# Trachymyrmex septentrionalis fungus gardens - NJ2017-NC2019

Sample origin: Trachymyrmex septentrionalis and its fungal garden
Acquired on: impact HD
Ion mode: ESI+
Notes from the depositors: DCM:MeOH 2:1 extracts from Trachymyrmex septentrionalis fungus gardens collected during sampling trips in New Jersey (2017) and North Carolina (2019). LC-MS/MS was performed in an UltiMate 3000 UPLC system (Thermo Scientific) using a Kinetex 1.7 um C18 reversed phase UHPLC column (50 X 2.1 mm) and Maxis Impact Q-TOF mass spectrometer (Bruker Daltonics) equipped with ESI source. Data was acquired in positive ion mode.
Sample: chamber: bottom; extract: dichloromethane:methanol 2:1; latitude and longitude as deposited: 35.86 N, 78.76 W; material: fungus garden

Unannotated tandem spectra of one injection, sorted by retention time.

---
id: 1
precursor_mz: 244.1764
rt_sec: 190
mz: [81.0385, 86.0665, 91.0242, 93.0392, 95.0549, 105.0414, 114.1019, 117.0436, 119.0566, 121.0750, 123.0576, 124.0862, 128.1188, 129.0453, 131.0584, 132.0350, 138.1019, 142.0991, 145.0408, 145.0808, 146.0763, 149.0749, 156.1175, 163.0914, 168.0348, 170.0495, 170.1689, 172.0650, 173.0721, 180.1573, 198.0451, 198.1674, 199.0442, 199.1699, 216.0568, 242.0304]
intensity: [3, 4, 6, 5, 14, 4, 8, 3, 4, 3, 4, 12, 2, 4, 3, 3, 5, 30, 3, 3, 2, 3, 15, 3, 4, 3, 7, 7, 5, 5, 6, 100, 3, 11, 3, 12]

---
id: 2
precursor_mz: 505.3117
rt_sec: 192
mz: [107.0570, 119.0600, 123.0566, 135.0562, 145.0775, 147.0944, 149.0733, 151.0519, 157.0803, 159.0954, 161.0755, 161.1115, 163.0530, 171.0967, 173.1112, 175.0921, 175.1279, 177.0725, 183.0969, 185.1120, 187.1292, 189.1101, 195.0982, 197.1133, 201.1107, 203.1254, 209.1167, 213.1102, 215.1270, 217.1066, 219.1239, 485.2888, 502.3501, 503.2477, 503.3067, 503.3504]
intensity: [14, 30, 15, 16, 32, 24, 13, 14, 21, 26, 23, 17, 20, 42, 32, 16, 22, 14, 18, 18, 17, 17, 15, 15, 19, 17, 17, 21, 15, 18, 16, 19, 100, 16, 27, 40]

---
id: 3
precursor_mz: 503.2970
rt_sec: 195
mz: [105.0419, 107.0579, 119.0590, 121.0739, 123.0555, 131.0610, 133.0769, 145.0780, 147.0591, 147.0926, 149.0739, 151.0520, 159.0948, 161.0745, 171.0967, 173.0769, 173.1119, 175.1291, 179.0867, 185.1139, 187.1304, 189.1074, 197.1114, 199.0937, 201.0749, 201.1097, 203.1247, 217.1057, 256.0830, 407.2496, 483.2852, 485.2899, 487.3019, 500.3005, 501.2909, 503.2984]
intensity: [17, 17, 33, 20, 25, 21, 22, 21, 23, 29, 16, 19, 44, 20, 40, 21, 36, 16, 18, 27, 24, 30, 22, 20, 17, 19, 20, 37, 17, 18, 18, 25, 17, 100, 59, 69]

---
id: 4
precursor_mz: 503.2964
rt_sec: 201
mz: [107.0577, 119.0602, 121.0752, 131.0601, 133.0771, 135.0568, 135.0929, 145.0777, 147.0942, 149.0753, 157.0795, 159.0941, 161.0748, 161.1120, 171.0960, 173.1131, 175.0895, 175.1282, 177.1073, 183.0975, 185.1133, 187.0919, 187.1305, 189.1093, 191.1248, 201.1102, 203.0876, 203.1244, 215.1254, 217.1058, 231.1220, 233.1060, 455.3090, 485.2862, 501.2765, 503.2953]
intensity: [48, 39, 48, 38, 61, 34, 34, 82, 50, 46, 46, 85, 57, 39, 62, 69, 40, 50, 35, 54, 43, 36, 54, 51, 37, 51, 34, 59, 32, 51, 33, 45, 43, 33, 91, 100]

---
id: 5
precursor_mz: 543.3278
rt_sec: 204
mz: [119.0592, 123.0541, 125.0718, 135.0563, 145.0784, 147.0926, 149.0744, 157.0777, 159.0966, 161.0736, 161.1100, 163.0511, 163.0863, 171.0963, 173.0753, 173.1132, 184.0534, 185.1134, 187.1271, 189.1073, 191.0877, 201.1087, 217.1030, 231.0867, 277.0902, 469.2896, 500.2740, 501.2487, 510.2406, 523.2845, 525.2817, 540.2418, 540.2792, 541.2786, 541.3038, 543.3239]
intensity: [9, 11, 6, 12, 12, 8, 6, 6, 8, 16, 9, 7, 7, 7, 6, 13, 6, 7, 11, 10, 6, 13, 7, 8, 9, 6, 10, 9, 8, 7, 7, 7, 10, 46, 44, 100]

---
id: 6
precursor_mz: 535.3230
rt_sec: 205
mz: [105.0428, 121.0753, 133.0768, 135.0565, 145.0791, 147.0933, 159.0946, 161.0743, 161.1107, 163.0550, 171.0959, 173.1118, 175.0911, 175.1273, 185.1139, 187.1292, 189.1106, 191.1235, 201.1099, 203.1266, 205.1425, 207.1195, 217.1054, 219.1203, 231.1227, 233.1044, 247.1196, 249.1347, 469.2891, 471.2701, 473.2861, 487.2970, 489.3161, 532.2934, 533.2695, 533.3075]
intensity: [26, 37, 31, 30, 43, 39, 61, 40, 28, 40, 50, 100, 34, 29, 40, 41, 33, 44, 41, 79, 29, 32, 31, 31, 63, 36, 26, 45, 42, 28, 41, 30, 64, 31, 78, 89]

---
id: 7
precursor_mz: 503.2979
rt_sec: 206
mz: [107.0585, 119.0596, 121.0743, 133.0776, 135.0564, 145.0784, 147.0957, 149.0726, 157.0796, 159.0952, 161.0743, 161.1113, 163.0911, 171.0956, 173.1120, 175.0914, 175.1280, 183.0977, 185.0767, 185.1148, 187.0927, 187.1304, 189.0725, 189.1087, 201.1086, 203.1259, 217.1063, 247.1186, 421.3040, 439.2784, 457.2914, 485.2898, 500.3302, 501.2906, 501.3078, 503.2955]
intensity: [42, 60, 51, 40, 43, 49, 42, 58, 48, 100, 50, 42, 48, 65, 100, 46, 67, 36, 36, 67, 43, 56, 40, 58, 50, 59, 84, 36, 41, 47, 45, 47, 72, 72, 71, 72]

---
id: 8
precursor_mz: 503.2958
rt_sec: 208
mz: [107.0583, 119.0599, 121.0749, 131.0606, 133.0770, 135.0937, 145.0786, 147.0930, 157.0788, 159.0949, 161.0750, 161.1108, 171.0960, 173.1118, 175.0913, 185.1135, 187.0919, 187.1285, 189.1095, 191.1249, 199.0933, 199.1317, 201.1091, 203.1261, 205.1039, 213.1101, 217.1049, 229.1056, 231.1228, 265.0896, 457.2875, 469.2901, 485.2850, 487.2993, 501.2789, 503.2985]
intensity: [51, 58, 41, 55, 60, 39, 74, 40, 38, 76, 40, 48, 83, 100, 51, 57, 59, 51, 57, 40, 42, 41, 54, 61, 44, 43, 60, 39, 43, 75, 42, 52, 58, 39, 85, 75]

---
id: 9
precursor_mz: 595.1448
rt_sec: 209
mz: [119.0234, 147.0214, 148.0248, 151.0899, 165.0337, 184.0535, 222.0980, 265.0910, 287.0445, 288.0453, 291.0749, 351.1729, 495.3027, 555.2902, 557.3046, 558.3093, 592.3264, 593.3187]
intensity: [7, 100, 10, 3, 4, 13, 2, 2, 31, 5, 7, 3, 3, 3, 11, 4, 3, 6]

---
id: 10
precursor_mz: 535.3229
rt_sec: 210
mz: [107.0583, 119.0597, 131.0601, 133.0779, 145.0780, 147.0936, 157.0793, 159.0951, 161.0750, 161.1123, 171.0957, 173.1117, 175.1295, 185.1139, 187.0925, 187.1285, 189.1091, 191.1257, 201.1116, 203.1252, 205.1402, 217.1071, 219.1201, 231.1222, 417.2680, 435.2821, 451.2800, 453.2917, 469.2906, 473.2869, 481.2898, 487.3055, 499.3021, 515.2943, 533.2985, 535.3234]
intensity: [46, 47, 47, 42, 59, 43, 36, 100, 44, 50, 47, 76, 34, 76, 37, 68, 74, 62, 55, 70, 45, 40, 48, 73, 33, 35, 37, 37, 43, 43, 58, 36, 59, 35, 64, 91]

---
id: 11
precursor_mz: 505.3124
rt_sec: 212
mz: [105.0412, 119.0593, 121.0750, 123.0541, 131.0614, 133.0766, 145.0785, 147.0574, 147.0940, 157.0794, 159.0945, 161.0744, 161.1111, 163.0540, 171.0968, 173.1115, 175.1273, 183.0962, 185.1146, 187.0942, 187.1289, 189.1088, 191.1255, 199.1313, 201.1121, 203.1265, 215.1251, 217.1044, 231.1225, 233.1376, 459.3079, 485.2873, 487.3020, 503.2922, 503.3350, 505.3118]
intensity: [34, 47, 43, 31, 45, 55, 46, 36, 46, 38, 71, 36, 36, 32, 53, 100, 32, 36, 41, 36, 66, 63, 35, 40, 35, 58, 35, 32, 42, 41, 39, 36, 58, 58, 46, 48]

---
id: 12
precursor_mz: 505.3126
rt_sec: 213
mz: [107.0581, 119.0599, 121.0758, 133.0763, 135.0564, 145.0779, 147.0941, 149.0731, 157.0796, 159.0950, 161.0755, 161.1097, 171.0964, 173.0756, 173.1128, 175.0921, 175.1268, 177.1454, 185.1129, 187.0932, 187.1287, 189.1083, 191.1225, 201.1094, 203.1236, 205.1407, 215.1253, 217.1057, 231.1221, 233.1368, 423.2809, 441.2914, 487.3002, 503.2671, 503.2962, 505.3134]
intensity: [24, 33, 21, 35, 22, 27, 38, 21, 24, 42, 20, 31, 36, 18, 56, 22, 21, 18, 27, 24, 55, 40, 20, 19, 18, 24, 21, 25, 22, 29, 21, 18, 40, 19, 28, 100]

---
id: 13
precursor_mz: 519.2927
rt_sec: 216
mz: [105.0415, 107.0588, 119.0588, 133.0761, 135.0561, 145.0776, 147.0938, 157.0803, 159.0945, 161.1102, 171.0973, 173.1123, 175.0930, 175.1288, 185.1137, 187.1282, 189.1076, 191.1240, 197.1159, 199.0942, 201.1090, 203.1241, 205.1405, 217.1057, 231.1223, 233.1378, 267.1483, 325.0974, 353.0929, 455.2740, 457.2883, 473.3192, 501.2833, 517.2737, 517.3134, 519.2934]
intensity: [28, 27, 41, 23, 21, 32, 34, 21, 38, 29, 31, 51, 24, 25, 36, 31, 28, 25, 26, 22, 25, 23, 22, 36, 24, 23, 22, 31, 100, 21, 23, 32, 23, 34, 28, 46]

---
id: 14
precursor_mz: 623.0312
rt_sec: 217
mz: [125.9664, 269.9243, 289.9314, 290.9157, 291.9267, 331.9443, 333.9387, 351.9519, 352.9364, 353.9487, 393.9645, 395.9618, 413.9707, 415.9665, 455.9823, 457.9821, 475.9898, 477.9858, 540.0040, 541.0055, 558.0151, 623.0318]
intensity: [5, 5, 6, 4, 5, 11, 4, 8, 4, 4, 22, 4, 12, 13, 18, 6, 21, 35, 87, 9, 32, 100]

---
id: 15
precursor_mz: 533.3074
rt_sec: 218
mz: [119.0593, 133.0764, 145.0783, 147.0935, 157.0798, 159.0949, 161.0730, 161.1109, 171.0960, 173.1112, 175.0925, 175.1274, 185.1133, 187.1287, 189.1077, 191.1244, 199.1293, 201.1092, 203.1253, 205.1401, 215.1262, 217.1067, 219.1209, 231.1220, 233.1387, 247.1191, 249.1350, 405.2758, 451.2802, 469.2929, 487.2995, 497.2888, 499.3000, 515.2961, 531.2906, 533.3044]
intensity: [54, 52, 45, 46, 35, 67, 34, 55, 70, 100, 35, 50, 72, 86, 38, 79, 43, 48, 56, 47, 38, 55, 53, 56, 33, 58, 33, 41, 57, 42, 52, 32, 34, 45, 93, 56]

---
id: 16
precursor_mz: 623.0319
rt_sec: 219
mz: [287.9363, 289.9326, 329.9486, 331.9453, 351.9528, 393.9637, 395.9593, 413.9702, 415.9669, 455.9836, 457.9760, 475.9901, 477.9857, 540.0038, 541.0065, 558.0143, 623.0315]
intensity: [4, 6, 4, 10, 5, 19, 4, 12, 10, 17, 5, 19, 30, 89, 10, 30, 100]

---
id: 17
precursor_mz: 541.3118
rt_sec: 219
mz: [109.0370, 109.0729, 145.0771, 147.0932, 149.1113, 157.0767, 159.0941, 167.0846, 171.0939, 173.0768, 173.1123, 175.0919, 183.0975, 185.1136, 201.1085, 203.1232, 215.1271, 229.1247, 249.1076, 351.1773, 351.2444, 392.1736, 415.2766, 416.2849, 467.2712, 485.2862, 497.2867, 497.3262, 499.2701, 502.3188, 523.2769, 527.2704, 538.2543, 538.2895, 539.2808, 541.3107]
intensity: [1, 1, 3, 2, 2, 1, 2, 1, 1, 2, 2, 1, 1, 1, 2, 2, 1, 2, 1, 1, 1, 1, 2, 2, 1, 1, 3, 2, 1, 1, 2, 1, 1, 2, 6, 100]

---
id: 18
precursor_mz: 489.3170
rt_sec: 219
mz: [95.0568, 105.0413, 107.0578, 119.0596, 121.0754, 131.0617, 133.0766, 145.0791, 147.0940, 149.0727, 157.0791, 159.0952, 161.0754, 161.1113, 165.0699, 169.0796, 171.0972, 173.1124, 175.1273, 177.1073, 183.0980, 185.1125, 187.0930, 187.1286, 189.1073, 191.0870, 191.1241, 197.1135, 201.1089, 203.1263, 213.1072, 215.1259, 217.1051, 443.3127, 487.2292, 487.2958]
intensity: [31, 33, 37, 52, 49, 30, 56, 58, 51, 38, 34, 67, 34, 54, 31, 30, 45, 100, 47, 31, 32, 54, 41, 45, 38, 31, 49, 42, 41, 45, 30, 29, 54, 46, 31, 85]

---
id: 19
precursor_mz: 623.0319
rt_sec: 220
mz: [269.9246, 289.9304, 331.9445, 351.9512, 353.9491, 393.9633, 413.9708, 415.9679, 455.9837, 457.9806, 475.9915, 477.9865, 540.0040, 541.0070, 558.0154, 623.0329]
intensity: [4, 4, 10, 8, 4, 21, 11, 10, 16, 7, 20, 34, 93, 11, 24, 100]

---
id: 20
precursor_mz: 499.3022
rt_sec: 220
mz: [107.0578, 119.0592, 121.0749, 131.0613, 133.0775, 135.0926, 143.0614, 145.0781, 147.0950, 157.0785, 159.0951, 161.1115, 171.0959, 173.1120, 175.1288, 183.0962, 185.1141, 187.0933, 187.1294, 189.1078, 191.1250, 197.1139, 199.1306, 201.1077, 203.1262, 211.1304, 213.1477, 215.1261, 217.1067, 217.1416, 403.2935, 421.3045, 457.2879, 457.3263, 497.2832, 499.2974]
intensity: [53, 48, 43, 52, 67, 42, 39, 84, 64, 40, 98, 51, 75, 100, 56, 59, 72, 39, 88, 42, 50, 45, 66, 48, 69, 37, 39, 37, 41, 52, 40, 43, 37, 87, 78, 53]

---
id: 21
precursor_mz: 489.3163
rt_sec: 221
mz: [119.0592, 131.0603, 133.0769, 135.0923, 145.0782, 147.0935, 149.0728, 157.0797, 159.0954, 161.0750, 161.1116, 171.0947, 173.0762, 173.1118, 175.0911, 175.1278, 177.1082, 185.1140, 187.0920, 187.1309, 189.1083, 191.1237, 199.0936, 201.1094, 203.1256, 205.1422, 217.1067, 219.1214, 231.1231, 233.1374, 423.2822, 469.2905, 471.2744, 471.3032, 487.2978, 489.3132]
intensity: [37, 33, 40, 21, 52, 32, 21, 29, 46, 36, 30, 49, 23, 49, 30, 42, 64, 43, 27, 38, 39, 24, 24, 28, 36, 22, 100, 28, 28, 21, 21, 34, 29, 22, 63, 25]

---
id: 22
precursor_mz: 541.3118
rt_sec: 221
mz: [95.0566, 109.0712, 121.0753, 125.0712, 137.0719, 147.0939, 151.0896, 153.0690, 157.0800, 159.0586, 159.0948, 161.0751, 171.0971, 173.1140, 175.0892, 181.0863, 189.1055, 199.1307, 208.0821, 213.1122, 229.1328, 267.1075, 335.2117, 451.2416, 481.2144, 481.2857, 485.2820, 497.3166, 499.2607, 523.2637, 523.2964, 524.2692, 525.2859, 538.2927, 539.2852, 541.3119]
intensity: [3, 3, 3, 3, 3, 3, 3, 4, 3, 3, 3, 3, 3, 4, 3, 3, 2, 3, 3, 2, 4, 3, 3, 2, 3, 2, 4, 4, 3, 3, 3, 3, 3, 6, 20, 100]

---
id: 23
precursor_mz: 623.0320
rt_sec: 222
mz: [269.9247, 289.9322, 290.9172, 291.9274, 311.9352, 331.9444, 333.9405, 351.9514, 353.9469, 393.9643, 395.9590, 413.9721, 415.9659, 455.9832, 457.9791, 475.9894, 477.9859, 478.9852, 540.0045, 541.0081, 558.0148, 559.0172, 623.0328]
intensity: [5, 7, 4, 4, 4, 11, 5, 9, 4, 25, 6, 16, 15, 20, 7, 22, 40, 4, 99, 10, 34, 5, 100]

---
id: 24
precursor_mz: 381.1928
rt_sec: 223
mz: [81.0389, 91.0257, 107.0604, 109.0375, 123.0154, 136.0135, 136.0522, 137.0692, 143.0588, 145.0408, 145.0747, 162.0365, 166.0282, 173.1124, 178.1022, 180.0469, 180.0855, 184.0545, 187.0905, 204.0827, 209.0663, 209.1163, 216.1053, 222.0959, 223.0989, 224.0996, 263.0798, 317.1998, 330.1546, 347.1759, 379.1603, 379.2065, 379.2406]
intensity: [5, 2, 4, 2, 2, 3, 3, 3, 2, 3, 3, 3, 45, 3, 3, 20, 2, 3, 2, 9, 2, 3, 2, 100, 17, 3, 2, 2, 3, 2, 2, 9, 8]

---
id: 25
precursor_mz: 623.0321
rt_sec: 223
mz: [125.9659, 269.9248, 287.9354, 289.9319, 290.9152, 291.9268, 329.9474, 331.9445, 333.9388, 351.9520, 353.9474, 373.9604, 393.9630, 395.9606, 413.9701, 415.9676, 455.9840, 457.9789, 475.9890, 477.9857, 478.9838, 540.0040, 541.0063, 558.0150, 559.0200, 623.0317]
intensity: [4, 5, 4, 6, 4, 5, 4, 15, 4, 9, 5, 4, 23, 5, 15, 14, 20, 7, 22, 36, 4, 95, 8, 31, 4, 100]

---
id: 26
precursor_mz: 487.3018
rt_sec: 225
mz: [105.0419, 107.0586, 119.0595, 121.0751, 131.0610, 133.0765, 135.0576, 145.0782, 147.0588, 147.0933, 157.0791, 159.0953, 161.0727, 161.1110, 173.1117, 175.1277, 177.1090, 185.1132, 187.1290, 189.1079, 191.1239, 199.0939, 199.1308, 201.1097, 201.1465, 203.1255, 213.1082, 215.1270, 217.1058, 231.1215, 267.1606, 329.0918, 469.2845, 469.3282, 471.3057, 485.2789]
intensity: [36, 52, 73, 66, 39, 56, 35, 77, 32, 49, 49, 88, 55, 52, 100, 51, 32, 36, 77, 43, 50, 35, 56, 38, 37, 52, 34, 56, 62, 36, 33, 56, 35, 49, 39, 58]

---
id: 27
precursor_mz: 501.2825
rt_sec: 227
mz: [107.0579, 119.0592, 121.0760, 131.0614, 133.0771, 135.0561, 135.0913, 145.0783, 147.0934, 149.0724, 159.0953, 161.1114, 169.0807, 171.0952, 173.1120, 175.1287, 183.0966, 185.1134, 187.0930, 187.1295, 189.1083, 191.1246, 201.1095, 203.1242, 205.1034, 217.1060, 219.1227, 233.1375, 419.2522, 437.2661, 455.2774, 455.3100, 457.2902, 499.2664, 499.2958, 501.2825]
intensity: [25, 49, 23, 21, 30, 36, 24, 33, 28, 22, 47, 30, 21, 37, 65, 30, 23, 40, 24, 53, 42, 30, 40, 39, 20, 23, 21, 34, 35, 26, 20, 31, 26, 29, 39, 100]

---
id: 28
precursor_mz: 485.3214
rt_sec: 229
mz: [95.0558, 105.0425, 107.0581, 119.0593, 121.0750, 131.0612, 133.0765, 135.0938, 143.0617, 145.0774, 147.0932, 157.0788, 159.0949, 161.0745, 161.1125, 169.0795, 171.0963, 173.1123, 175.0919, 175.1282, 183.0975, 185.1145, 187.1296, 189.1083, 197.1151, 199.1291, 201.1089, 201.1443, 203.1270, 205.1412, 233.1376, 423.2819, 467.2758, 469.2914, 483.2738, 483.3054]
intensity: [36, 35, 56, 88, 67, 48, 62, 34, 38, 100, 66, 68, 56, 34, 68, 39, 67, 85, 33, 44, 43, 80, 92, 41, 45, 47, 36, 44, 56, 56, 46, 33, 41, 44, 37, 49]

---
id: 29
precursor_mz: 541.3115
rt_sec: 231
mz: [91.0252, 105.0417, 109.0734, 119.0593, 121.0749, 125.0717, 140.0497, 145.0766, 147.0946, 149.0391, 151.0902, 157.0753, 159.0955, 175.0878, 183.0959, 185.1116, 187.1278, 199.0926, 217.1088, 229.1386, 249.1315, 261.1339, 325.1075, 353.2204, 393.2000, 479.3035, 483.2310, 483.2730, 497.3203, 498.3240, 499.3227, 523.2622, 538.2975, 538.3437, 539.2924, 541.3119]
intensity: [2, 3, 2, 4, 2, 2, 2, 2, 2, 2, 2, 3, 3, 2, 2, 3, 2, 2, 3, 3, 2, 2, 4, 2, 2, 3, 2, 3, 44, 17, 3, 5, 3, 3, 17, 100]

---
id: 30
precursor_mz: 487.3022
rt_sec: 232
mz: [95.0564, 107.0579, 119.0596, 131.0601, 133.0777, 135.0568, 135.0928, 145.0788, 147.0938, 157.0791, 159.0950, 161.0752, 161.1106, 171.0961, 173.1124, 175.0926, 175.1290, 183.0973, 185.1134, 187.1288, 189.1092, 197.1138, 199.1304, 201.1092, 203.1253, 205.1404, 217.1074, 231.1238, 233.1394, 433.2680, 443.3112, 451.2784, 469.2877, 471.3104, 485.2800, 487.3043]
intensity: [25, 32, 40, 23, 34, 20, 32, 29, 27, 24, 45, 28, 49, 33, 57, 29, 44, 19, 39, 38, 28, 20, 27, 34, 46, 34, 28, 22, 23, 28, 32, 35, 41, 25, 23, 100]

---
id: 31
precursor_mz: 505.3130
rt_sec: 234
mz: [99.0516, 107.0580, 119.0589, 121.0755, 133.0775, 135.0921, 145.0780, 147.0934, 149.0739, 159.0950, 161.1113, 171.0956, 173.1126, 175.0924, 175.1274, 185.1125, 187.1285, 189.1080, 189.1438, 191.1240, 197.1131, 199.1281, 201.1091, 203.1249, 205.1413, 217.1067, 217.1406, 219.1215, 451.2812, 457.2893, 457.3226, 469.2891, 485.2854, 487.3018, 502.3171, 503.2963]
intensity: [33, 51, 59, 41, 72, 35, 71, 55, 31, 67, 58, 61, 100, 32, 56, 38, 71, 53, 40, 38, 37, 37, 44, 67, 54, 32, 37, 41, 32, 41, 40, 47, 41, 66, 46, 63]

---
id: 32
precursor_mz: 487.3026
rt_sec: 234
mz: [107.0572, 119.0594, 121.0745, 131.0601, 133.0768, 135.0925, 145.0783, 147.0940, 149.1091, 159.0951, 161.1109, 171.0961, 173.1124, 175.0918, 175.1273, 185.1135, 187.1289, 189.1081, 189.1429, 197.1131, 199.1302, 201.1098, 201.1451, 203.1244, 205.1410, 217.1054, 219.1205, 231.1219, 235.1204, 285.1715, 443.3098, 451.2775, 469.2920, 471.3108, 485.2804, 487.2989]
intensity: [59, 62, 43, 34, 55, 44, 58, 51, 37, 72, 68, 49, 84, 35, 40, 37, 61, 45, 38, 33, 34, 54, 38, 48, 35, 48, 34, 38, 34, 33, 43, 40, 58, 38, 51, 100]

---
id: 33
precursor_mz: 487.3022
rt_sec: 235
mz: [107.0579, 109.0742, 119.0592, 121.0755, 133.0764, 135.0557, 135.0926, 145.0776, 147.0948, 149.0733, 157.0792, 159.0956, 161.1106, 171.0965, 173.1122, 175.0927, 175.1281, 185.1121, 187.1286, 189.1075, 197.1150, 199.1281, 201.1093, 201.1449, 203.1263, 217.1065, 231.1230, 421.2702, 425.2604, 433.2673, 443.3134, 451.2766, 469.2903, 471.3012, 485.2858, 487.3019]
intensity: [30, 24, 38, 34, 36, 26, 22, 40, 24, 21, 35, 48, 37, 38, 58, 24, 21, 32, 48, 35, 25, 27, 41, 22, 29, 32, 27, 27, 22, 20, 21, 38, 33, 26, 37, 100]

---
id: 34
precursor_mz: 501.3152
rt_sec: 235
mz: [95.0560, 105.0417, 107.0582, 109.0735, 119.0587, 121.0744, 131.0605, 133.0768, 135.0573, 135.0923, 145.0782, 147.0945, 159.0948, 161.0735, 161.1125, 163.0546, 171.0962, 173.1117, 175.1280, 185.1134, 187.1288, 189.1074, 191.1246, 201.1452, 203.1253, 205.1385, 215.1263, 217.1061, 219.1208, 233.1373, 421.2977, 457.2899, 457.3242, 483.3042, 499.2997, 501.3165]
intensity: [47, 33, 58, 33, 55, 43, 32, 65, 31, 46, 62, 50, 70, 40, 43, 37, 63, 70, 54, 53, 76, 43, 40, 40, 45, 34, 39, 38, 34, 38, 36, 63, 56, 43, 97, 100]

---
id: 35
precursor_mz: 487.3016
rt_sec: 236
mz: [105.0417, 107.0582, 109.0742, 113.0333, 119.0596, 121.0755, 131.0617, 133.0768, 145.0777, 147.0943, 157.0805, 159.0946, 161.1123, 163.0901, 171.0968, 173.1120, 175.1288, 177.1072, 183.0969, 185.1132, 187.1282, 189.1077, 191.1256, 197.1142, 199.1302, 201.1080, 203.1256, 217.1051, 231.1228, 407.2502, 421.2676, 427.2453, 451.2800, 469.2894, 485.2857, 487.3010]
intensity: [36, 42, 39, 44, 50, 33, 31, 47, 51, 41, 34, 62, 49, 28, 41, 59, 33, 29, 33, 39, 63, 28, 36, 27, 25, 33, 42, 31, 34, 25, 25, 37, 46, 30, 38, 100]

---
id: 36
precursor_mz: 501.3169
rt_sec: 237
mz: [107.0586, 119.0593, 121.0759, 133.0777, 135.0925, 145.0785, 147.0927, 149.0744, 157.0785, 159.0939, 161.0748, 161.1113, 163.0905, 169.0810, 171.0955, 173.1112, 175.1275, 183.0974, 185.1131, 187.1286, 189.1442, 191.1235, 197.1138, 199.1293, 201.1469, 203.1271, 205.1427, 211.1293, 213.1463, 217.1062, 253.1820, 421.3039, 455.3084, 457.2901, 499.2999, 501.3131]
intensity: [43, 74, 39, 35, 37, 52, 48, 32, 39, 52, 32, 59, 38, 33, 47, 85, 34, 32, 63, 100, 38, 35, 34, 47, 36, 47, 34, 34, 36, 34, 39, 37, 36, 40, 82, 100]

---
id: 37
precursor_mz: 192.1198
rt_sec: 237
mz: [91.0247, 92.0272, 107.0203, 109.0375, 118.0384, 119.0234, 120.0260, 121.0269, 135.0188, 192.1195]
intensity: [58, 5, 8, 14, 7, 100, 16, 4, 8, 15]

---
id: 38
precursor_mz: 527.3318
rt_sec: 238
mz: [97.0366, 107.0572, 109.0727, 121.0739, 133.0775, 135.0562, 135.0926, 143.0444, 145.0769, 147.0940, 151.0866, 159.0939, 161.1095, 163.0542, 173.1148, 175.1273, 184.0519, 185.1135, 187.1270, 189.1098, 201.1445, 203.1244, 213.1133, 217.1081, 217.1426, 249.1325, 269.1401, 405.3139, 429.2953, 471.2664, 483.3389, 509.2680, 513.2828, 524.2986, 525.3152, 527.3317]
intensity: [1, 1, 1, 1, 1, 1, 1, 1, 1, 1, 1, 1, 1, 1, 1, 1, 1, 1, 1, 1, 1, 1, 1, 1, 1, 1, 1, 1, 1, 1, 1, 1, 1, 1, 12, 100]

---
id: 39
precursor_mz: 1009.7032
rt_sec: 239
mz: [125.0709, 173.1115, 175.1282, 187.1289, 189.1447, 191.1252, 199.1290, 201.1461, 203.1270, 203.1617, 205.1408, 213.1464, 219.1583, 221.1376, 245.1385, 249.1348, 405.3094, 406.3128, 407.3233, 421.3053, 423.3204, 424.3239, 433.3034, 434.3093, 439.3179, 441.3304, 442.3357, 443.3449, 451.3161, 452.3190, 469.3277, 470.3304, 487.3377, 501.3148, 503.3324, 504.3368]
intensity: [10, 10, 7, 22, 7, 8, 9, 21, 9, 16, 27, 8, 8, 7, 7, 9, 53, 15, 18, 8, 25, 9, 27, 9, 9, 28, 11, 16, 100, 33, 68, 24, 20, 7, 39, 14]

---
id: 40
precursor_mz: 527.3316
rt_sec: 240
mz: [107.0568, 121.0383, 131.0628, 133.0758, 145.0770, 147.0947, 151.0506, 161.1114, 175.0900, 175.1287, 184.0562, 187.1266, 189.0715, 189.1433, 191.1619, 199.0944, 205.1031, 207.0972, 222.0955, 223.0963, 243.1252, 287.1475, 315.1422, 325.1069, 405.3007, 439.2858, 467.2376, 467.2710, 483.2938, 483.3423, 485.2747, 511.2789, 513.2842, 524.2896, 525.3156, 527.3313]
intensity: [1, 1, 1, 1, 1, 1, 1, 1, 1, 1, 1, 2, 1, 1, 1, 1, 1, 1, 2, 1, 1, 1, 1, 1, 1, 1, 1, 1, 1, 2, 1, 1, 1, 1, 13, 100]
